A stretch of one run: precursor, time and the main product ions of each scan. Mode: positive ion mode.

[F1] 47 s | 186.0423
(84.959 45)
(90.910 6)
(102.972 10)
(117.976 12)
(125.989 49)
(143.938 6)
(143.966 20)
(143.997 100)
(144.057 7)
(145.013 13)
(161.971 28)
(162.005 66)
(163.021 36)
(163.962 10)
(166.999 7)
(167.141 7)
(181.039 64)
(182.032 7)

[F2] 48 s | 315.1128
(105.032 20)
(123.082 4)
(149.060 100)
(150.063 13)
(151.010 5)
(165.024 4)
(195.066 4)
(233.078 3)
(235.088 4)
(247.019 5)
(288.211 3)
(292.964 4)
(300.222 4)
(313.173 3)
(313.256 4)

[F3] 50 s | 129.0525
(128.022 10)
(128.144 22)
(129.029 15)
(129.052 100)
(129.094 25)

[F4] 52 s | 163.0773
(89.030 12)
(105.022 8)
(105.038 31)
(118.065 14)
(144.107 13)
(163.076 100)

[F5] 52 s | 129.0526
(84.084 21)
(88.952 21)
(101.019 15)
(112.089 32)
(124.952 19)
(129.050 100)

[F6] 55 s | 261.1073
(167.142 18)
(261.110 100)

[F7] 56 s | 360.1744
(105.021 12)
(106.036 8)
(124.863 5)
(126.948 4)
(163.072 100)
(164.071 18)
(267.264 6)
(344.136 7)
(357.946 4)

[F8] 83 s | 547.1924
(152.982 3)
(221.078 3)
(233.043 3)
(233.077 15)
(303.103 3)
(337.103 100)
(338.029 6)
(338.107 23)
(339.104 4)
(501.323 3)

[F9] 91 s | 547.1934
(233.070 11)
(234.070 6)
(337.008 4)
(337.103 100)
(338.106 19)

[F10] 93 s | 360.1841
(105.040 5)
(149.063 7)
(163.030 9)
(163.073 100)
(164.085 13)
(164.158 3)
(218.980 6)
(263.117 4)
(275.004 7)
(279.217 5)
(299.104 3)
(321.889 4)
(331.195 8)
(343.142 8)
(344.157 10)

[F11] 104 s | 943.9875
(95.042 2)
(378.845 2)
(398.953 7)
(421.099 5)
(509.842 4)
(585.013 4)
(587.160 3)
(628.974 1)
(677.987 3)
(706.771 6)
(790.764 7)
(894.709 3)
(943.983 100)

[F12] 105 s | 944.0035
(233.053 55)
(233.081 47)
(321.919 43)
(365.149 47)
(369.149 53)
(388.993 45)
(482.864 45)
(565.965 56)
(567.958 100)
(657.120 34)
(694.760 51)
(734.881 35)
(740.898 34)

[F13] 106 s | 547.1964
(233.046 6)
(233.083 20)
(237.136 3)
(336.847 3)
(337.034 4)
(337.108 100)
(338.112 12)
(545.255 3)

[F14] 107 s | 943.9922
(267.089 5)
(304.779 4)
(332.824 5)
(338.067 4)
(422.056 7)
(503.093 3)
(512.872 4)
(566.945 2)
(576.956 3)
(603.981 5)
(714.343 4)
(811.824 8)
(864.450 3)
(901.771 4)
(902.007 3)
(921.912 4)
(943.990 100)

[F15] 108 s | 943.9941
(229.918 12)
(235.124 10)
(337.068 7)
(386.915 7)
(408.932 8)
(541.283 7)
(545.778 8)
(596.933 7)
(634.957 6)
(657.901 5)
(677.957 7)
(701.628 6)
(703.357 5)
(813.052 7)
(816.137 10)
(908.812 5)
(931.241 7)
(943.999 100)

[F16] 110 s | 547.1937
(233.080 38)
(234.077 10)
(250.230 4)
(252.854 3)
(337.105 100)
(338.105 22)
(339.114 3)

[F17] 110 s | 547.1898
(233.085 13)
(263.117 3)
(337.031 11)
(337.105 100)
(338.108 19)
(339.105 3)
(353.073 3)
(365.143 6)
(400.073 4)

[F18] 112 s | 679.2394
(337.101 33)
(338.108 13)
(365.047 3)
(365.134 100)
(366.134 22)

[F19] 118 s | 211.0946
(105.036 51)
(105.109 12)
(108.990 7)
(144.000 14)
(149.002 22)
(149.024 24)
(149.059 100)
(150.064 26)
(150.100 5)
(151.064 17)
(211.092 73)

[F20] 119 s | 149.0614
(105.034 21)
(123.968 10)
(149.059 100)

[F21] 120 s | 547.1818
(184.954 6)
(233.049 7)
(233.068 11)
(233.087 12)
(290.750 3)
(337.001 13)
(337.109 100)
(338.032 6)
(338.110 30)
(339.111 6)
(363.197 3)
(365.135 4)
(430.936 4)
(508.998 4)

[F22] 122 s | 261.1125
(105.036 5)
(186.992 4)
(219.100 5)
(225.108 4)
(249.094 3)
(261.111 100)

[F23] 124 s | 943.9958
(266.061 7)
(312.771 5)
(315.102 2)
(337.112 4)
(338.116 5)
(396.935 2)
(418.725 3)
(513.980 2)
(546.618 3)
(565.973 4)
(657.650 4)
(660.477 3)
(677.997 4)
(752.437 4)
(752.917 3)
(757.060 3)
(892.388 1)
(943.987 100)

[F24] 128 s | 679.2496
(336.991 3)
(337.105 51)
(338.089 5)
(339.078 5)
(339.116 6)
(365.056 6)
(365.133 100)
(365.195 3)
(366.139 43)
(367.137 3)

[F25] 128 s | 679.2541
(337.103 64)
(338.104 13)
(339.108 4)
(365.138 100)
(366.145 21)
(367.151 4)

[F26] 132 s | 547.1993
(133.087 4)
(233.082 27)
(311.258 6)
(321.208 4)
(329.980 4)
(337.049 14)
(337.106 100)
(338.035 5)
(338.102 20)
(339.081 5)
(365.127 5)
(400.885 4)
(482.148 4)
(526.977 7)

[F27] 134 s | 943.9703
(246.925 7)
(326.852 8)
(402.737 4)
(413.912 4)
(604.528 6)
(852.638 4)
(921.982 6)
(943.975 100)

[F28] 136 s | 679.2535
(337.104 53)
(338.113 7)
(339.082 4)
(365.075 7)
(365.135 100)
(366.096 7)
(366.138 27)
(367.137 4)

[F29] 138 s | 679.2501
(337.102 69)
(338.113 9)
(363.327 3)
(365.133 100)
(366.044 4)
(366.139 18)
(367.142 4)

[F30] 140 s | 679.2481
(337.056 8)
(337.107 48)
(338.065 5)
(338.107 3)
(365.075 8)
(365.132 100)
(366.062 5)
(366.133 23)
(367.142 4)
(550.174 3)

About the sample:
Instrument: maXis
Method: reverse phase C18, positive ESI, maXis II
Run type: blank
Study: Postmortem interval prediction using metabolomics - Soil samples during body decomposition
